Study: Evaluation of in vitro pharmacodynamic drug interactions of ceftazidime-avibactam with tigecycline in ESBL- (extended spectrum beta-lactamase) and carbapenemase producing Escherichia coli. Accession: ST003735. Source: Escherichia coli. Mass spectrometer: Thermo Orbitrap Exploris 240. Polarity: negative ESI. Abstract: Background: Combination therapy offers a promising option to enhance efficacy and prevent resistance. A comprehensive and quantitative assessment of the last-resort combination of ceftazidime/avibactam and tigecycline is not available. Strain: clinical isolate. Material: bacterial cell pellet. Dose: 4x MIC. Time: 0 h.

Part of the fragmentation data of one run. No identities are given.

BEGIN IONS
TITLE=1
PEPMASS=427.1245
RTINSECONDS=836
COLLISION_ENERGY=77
227.044 999
78.959 208
427.126 101
75.062 71
138.076 63
END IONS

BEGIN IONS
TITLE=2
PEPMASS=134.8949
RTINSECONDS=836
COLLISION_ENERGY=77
134.895 999
99.926 158
117.009 25
71.014 17
42.966 16
46.064 15
END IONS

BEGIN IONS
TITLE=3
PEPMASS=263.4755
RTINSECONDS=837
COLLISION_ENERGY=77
78.959 999
134.047 784
50.999 303
67.073 289
END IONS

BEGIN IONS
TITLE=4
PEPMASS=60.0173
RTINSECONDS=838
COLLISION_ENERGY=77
60.017 999
END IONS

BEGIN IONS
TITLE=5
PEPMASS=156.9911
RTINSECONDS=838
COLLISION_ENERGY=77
59.014 999
67.897 114
63.555 109
83.248 109
52.153 98
70.434 95
END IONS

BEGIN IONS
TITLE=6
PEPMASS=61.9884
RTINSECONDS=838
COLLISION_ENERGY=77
61.988 999
45.994 52
END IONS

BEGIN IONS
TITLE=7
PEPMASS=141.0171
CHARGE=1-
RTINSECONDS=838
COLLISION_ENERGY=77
59.014 999
END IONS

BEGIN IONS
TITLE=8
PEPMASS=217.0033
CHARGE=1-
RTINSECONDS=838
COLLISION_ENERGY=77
59.014 999
174.993 322
76.028 64
99.970 54
END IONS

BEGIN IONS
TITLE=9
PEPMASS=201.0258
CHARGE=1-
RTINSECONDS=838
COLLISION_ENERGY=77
59.014 999
157.035 60
99.816 45
95.066 39
END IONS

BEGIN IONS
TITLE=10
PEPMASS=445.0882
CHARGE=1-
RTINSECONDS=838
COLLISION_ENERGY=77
445.089 999
437.214 439
291.050 411
135.838 399
END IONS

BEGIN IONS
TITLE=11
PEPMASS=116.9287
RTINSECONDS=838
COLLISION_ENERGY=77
116.929 999
73.030 379
99.926 301
END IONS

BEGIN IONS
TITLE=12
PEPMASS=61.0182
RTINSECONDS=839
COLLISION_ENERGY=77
61.018 999
END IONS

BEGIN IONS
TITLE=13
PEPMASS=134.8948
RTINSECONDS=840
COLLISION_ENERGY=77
134.895 999
99.926 134
117.009 65
51.977 29
END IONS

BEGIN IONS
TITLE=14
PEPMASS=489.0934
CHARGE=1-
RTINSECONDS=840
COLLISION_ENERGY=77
347.083 999
370.659 536
74.984 504
444.242 492
222.808 450
END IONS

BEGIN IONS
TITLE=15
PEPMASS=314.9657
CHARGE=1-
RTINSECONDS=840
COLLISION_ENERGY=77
198.955 999
156.936 186
240.407 185
232.515 160
63.101 146
121.027 143
END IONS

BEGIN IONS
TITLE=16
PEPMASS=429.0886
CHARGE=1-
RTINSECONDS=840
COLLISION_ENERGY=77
128.036 999
143.047 692
304.064 457
333.755 334
150.955 333
69.923 312
END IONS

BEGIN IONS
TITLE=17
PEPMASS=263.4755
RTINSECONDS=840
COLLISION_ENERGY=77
78.959 999
134.047 876
88.796 274
170.537 253
173.299 250
253.654 230
57.422 225
119.306 222
151.210 209
105.085 208
END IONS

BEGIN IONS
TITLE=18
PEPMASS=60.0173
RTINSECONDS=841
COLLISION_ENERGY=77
60.017 999
END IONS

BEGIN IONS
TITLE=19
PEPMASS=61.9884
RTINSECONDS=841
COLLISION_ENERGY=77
61.988 999
45.994 61
END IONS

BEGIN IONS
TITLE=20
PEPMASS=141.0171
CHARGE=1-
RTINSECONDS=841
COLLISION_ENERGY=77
59.014 999
END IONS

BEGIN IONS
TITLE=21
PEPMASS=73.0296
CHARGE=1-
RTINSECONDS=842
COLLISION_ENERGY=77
73.030 999
47.129 53
END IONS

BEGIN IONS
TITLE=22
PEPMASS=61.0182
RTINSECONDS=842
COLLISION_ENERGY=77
61.018 999
END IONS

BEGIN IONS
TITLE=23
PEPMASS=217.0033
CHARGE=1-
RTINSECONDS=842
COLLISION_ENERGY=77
59.014 999
174.993 301
217.003 78
165.968 49
END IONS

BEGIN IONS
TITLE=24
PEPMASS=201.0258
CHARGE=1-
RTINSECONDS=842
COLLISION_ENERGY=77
59.014 999
157.036 72
201.026 66
145.114 42
END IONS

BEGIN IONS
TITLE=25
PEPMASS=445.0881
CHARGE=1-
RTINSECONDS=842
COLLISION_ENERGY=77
306.709 999
73.257 984
78.447 907
END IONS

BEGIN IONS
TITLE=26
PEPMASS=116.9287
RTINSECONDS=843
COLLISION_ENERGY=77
116.929 999
99.926 283
73.030 171
68.978 27
END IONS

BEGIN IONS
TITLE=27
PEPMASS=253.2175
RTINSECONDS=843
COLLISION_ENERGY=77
253.218 999
111.487 139
END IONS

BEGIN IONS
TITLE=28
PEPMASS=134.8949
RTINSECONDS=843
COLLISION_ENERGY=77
134.895 999
99.926 135
117.008 35
END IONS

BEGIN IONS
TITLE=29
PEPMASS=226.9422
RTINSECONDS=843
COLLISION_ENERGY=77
78.959 999
226.943 140
182.953 69
END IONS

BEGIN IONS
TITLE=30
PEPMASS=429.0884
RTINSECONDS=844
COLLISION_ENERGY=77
85.651 999
128.036 963
95.842 875
62.866 805
58.246 746
107.057 706
113.942 700
END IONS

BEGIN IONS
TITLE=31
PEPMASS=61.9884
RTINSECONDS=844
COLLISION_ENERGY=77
61.988 999
45.994 63
END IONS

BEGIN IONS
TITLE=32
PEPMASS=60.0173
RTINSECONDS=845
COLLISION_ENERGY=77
60.017 999
END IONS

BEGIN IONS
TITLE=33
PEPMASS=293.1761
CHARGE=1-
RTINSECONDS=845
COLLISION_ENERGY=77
221.155 999
220.147 523
236.105 464
91.430 87
121.428 84
136.716 80
78.223 76
55.333 73
END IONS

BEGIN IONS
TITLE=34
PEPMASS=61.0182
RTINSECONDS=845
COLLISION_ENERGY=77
61.018 999
END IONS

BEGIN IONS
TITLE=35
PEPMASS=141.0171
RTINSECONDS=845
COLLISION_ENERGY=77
59.014 999
END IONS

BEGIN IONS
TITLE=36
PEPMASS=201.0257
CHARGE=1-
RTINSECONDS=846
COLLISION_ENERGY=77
59.014 999
157.036 83
170.423 52
67.675 52
49.902 51
110.643 47
144.776 46
151.785 45
51.602 44
45.279 44
125.435 44
72.669 43
58.583 43
64.227 42
END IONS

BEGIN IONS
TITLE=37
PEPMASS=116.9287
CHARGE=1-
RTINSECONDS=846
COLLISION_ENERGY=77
116.929 999
99.926 381
73.030 121
59.014 28
END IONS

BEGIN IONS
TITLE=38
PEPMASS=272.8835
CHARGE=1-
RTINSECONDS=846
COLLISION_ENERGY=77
116.929 999
99.926 322
272.883 95
END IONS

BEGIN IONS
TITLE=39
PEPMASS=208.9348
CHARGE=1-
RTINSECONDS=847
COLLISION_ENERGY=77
115.385 999
205.498 971
50.204 870
204.590 778
END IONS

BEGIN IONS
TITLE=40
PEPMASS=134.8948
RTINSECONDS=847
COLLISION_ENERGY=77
134.895 999
99.926 124
117.008 35
101.105 17
END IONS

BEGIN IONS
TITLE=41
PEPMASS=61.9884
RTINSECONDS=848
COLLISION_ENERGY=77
61.988 999
45.994 66
END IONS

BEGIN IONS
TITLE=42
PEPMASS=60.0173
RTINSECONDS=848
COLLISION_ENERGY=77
60.017 999
END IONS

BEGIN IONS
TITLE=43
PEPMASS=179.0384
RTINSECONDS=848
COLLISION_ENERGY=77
112.681 999
68.729 952
END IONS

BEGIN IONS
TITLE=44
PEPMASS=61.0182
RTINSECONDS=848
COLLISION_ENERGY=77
61.018 999
END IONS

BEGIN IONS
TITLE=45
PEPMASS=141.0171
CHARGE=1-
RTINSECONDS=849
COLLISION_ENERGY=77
59.014 999
END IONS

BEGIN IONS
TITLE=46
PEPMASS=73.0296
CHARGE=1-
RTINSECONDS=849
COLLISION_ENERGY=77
73.030 999
47.736 51
END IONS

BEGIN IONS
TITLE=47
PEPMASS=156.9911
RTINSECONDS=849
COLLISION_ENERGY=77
59.014 999
66.935 90
128.973 74
104.925 67
END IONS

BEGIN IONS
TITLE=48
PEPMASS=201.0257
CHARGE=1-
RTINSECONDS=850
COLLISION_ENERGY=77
59.014 999
157.036 58
119.817 48
61.714 42
102.737 42
81.517 41
201.030 39
END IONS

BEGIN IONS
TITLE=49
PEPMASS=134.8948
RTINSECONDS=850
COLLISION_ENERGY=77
134.895 999
99.926 152
117.009 44
71.014 20
53.075 15
END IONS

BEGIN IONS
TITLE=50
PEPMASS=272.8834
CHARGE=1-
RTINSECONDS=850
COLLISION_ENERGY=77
116.929 999
99.926 355
272.884 132
254.874 47
END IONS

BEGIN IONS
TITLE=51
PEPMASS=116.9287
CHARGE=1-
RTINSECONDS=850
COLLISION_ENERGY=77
116.929 999
99.926 384
73.030 148
59.084 24
END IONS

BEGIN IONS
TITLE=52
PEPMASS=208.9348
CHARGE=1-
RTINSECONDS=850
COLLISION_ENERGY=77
81.964 999
119.254 835
65.000 823
54.340 791
53.685 783
END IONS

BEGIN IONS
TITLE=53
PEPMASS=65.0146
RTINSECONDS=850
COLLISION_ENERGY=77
65.015 999
41.541 54
END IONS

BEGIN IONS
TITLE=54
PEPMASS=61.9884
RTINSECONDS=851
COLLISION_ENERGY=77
61.988 999
45.994 60
END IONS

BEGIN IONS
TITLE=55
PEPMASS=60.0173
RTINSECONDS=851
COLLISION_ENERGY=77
60.017 999
END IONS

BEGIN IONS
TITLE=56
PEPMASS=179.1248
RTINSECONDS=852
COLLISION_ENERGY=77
136.100 999
179.125 76
42.018 46
132.894 36
END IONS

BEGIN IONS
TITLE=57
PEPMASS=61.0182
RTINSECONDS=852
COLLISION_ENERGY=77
61.018 999
46.974 5
END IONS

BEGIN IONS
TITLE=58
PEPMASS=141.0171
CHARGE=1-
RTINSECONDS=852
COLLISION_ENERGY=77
59.014 999
END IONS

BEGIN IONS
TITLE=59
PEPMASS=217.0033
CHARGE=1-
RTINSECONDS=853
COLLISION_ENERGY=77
59.014 999
174.993 257
217.003 76
74.974 45
END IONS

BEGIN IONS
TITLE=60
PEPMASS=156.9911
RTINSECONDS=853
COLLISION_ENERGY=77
59.014 999
126.948 87
47.493 83
END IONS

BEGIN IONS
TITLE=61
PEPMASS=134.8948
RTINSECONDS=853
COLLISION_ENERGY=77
134.895 999
99.926 149
91.060 20
END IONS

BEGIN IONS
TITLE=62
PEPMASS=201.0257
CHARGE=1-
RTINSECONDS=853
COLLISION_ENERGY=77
59.014 999
201.025 117
157.036 63
82.982 49
END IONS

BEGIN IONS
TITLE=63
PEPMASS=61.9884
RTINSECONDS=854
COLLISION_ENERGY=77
61.988 999
45.994 61
END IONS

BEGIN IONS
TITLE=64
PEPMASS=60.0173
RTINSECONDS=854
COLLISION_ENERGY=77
60.017 999
END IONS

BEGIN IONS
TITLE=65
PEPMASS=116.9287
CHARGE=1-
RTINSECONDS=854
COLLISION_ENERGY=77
116.929 999
99.926 300
73.030 182
END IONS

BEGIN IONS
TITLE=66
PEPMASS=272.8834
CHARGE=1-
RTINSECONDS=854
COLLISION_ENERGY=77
116.929 999
99.926 243
134.965 123
161.956 107
END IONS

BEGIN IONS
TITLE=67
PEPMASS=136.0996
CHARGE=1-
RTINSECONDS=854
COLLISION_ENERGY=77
136.099 999
42.078 65
67.181 55
105.496 53
115.503 53
72.032 52
90.297 49
END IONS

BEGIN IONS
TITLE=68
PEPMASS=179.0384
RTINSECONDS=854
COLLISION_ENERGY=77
136.100 999
42.018 65
162.099 26
END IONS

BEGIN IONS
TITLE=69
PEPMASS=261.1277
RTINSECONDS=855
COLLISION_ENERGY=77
136.100 999
179.125 361
52.700 81
103.995 75
92.509 73
61.845 73
END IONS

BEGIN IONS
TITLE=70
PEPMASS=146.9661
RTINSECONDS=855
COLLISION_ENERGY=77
61.989 999
85.030 57
91.008 44
91.060 43
END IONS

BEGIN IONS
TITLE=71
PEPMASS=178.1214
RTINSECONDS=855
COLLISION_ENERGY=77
135.096 999
136.100 230
42.018 111
178.123 107
81.017 61
END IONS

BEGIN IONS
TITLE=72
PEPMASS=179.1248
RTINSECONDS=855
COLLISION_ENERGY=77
136.100 999
179.125 77
42.018 51
162.098 31
END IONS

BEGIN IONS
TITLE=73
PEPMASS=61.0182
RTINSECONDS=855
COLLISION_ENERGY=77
61.018 999
END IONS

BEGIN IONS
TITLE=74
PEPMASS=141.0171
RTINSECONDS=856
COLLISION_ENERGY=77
59.014 999
END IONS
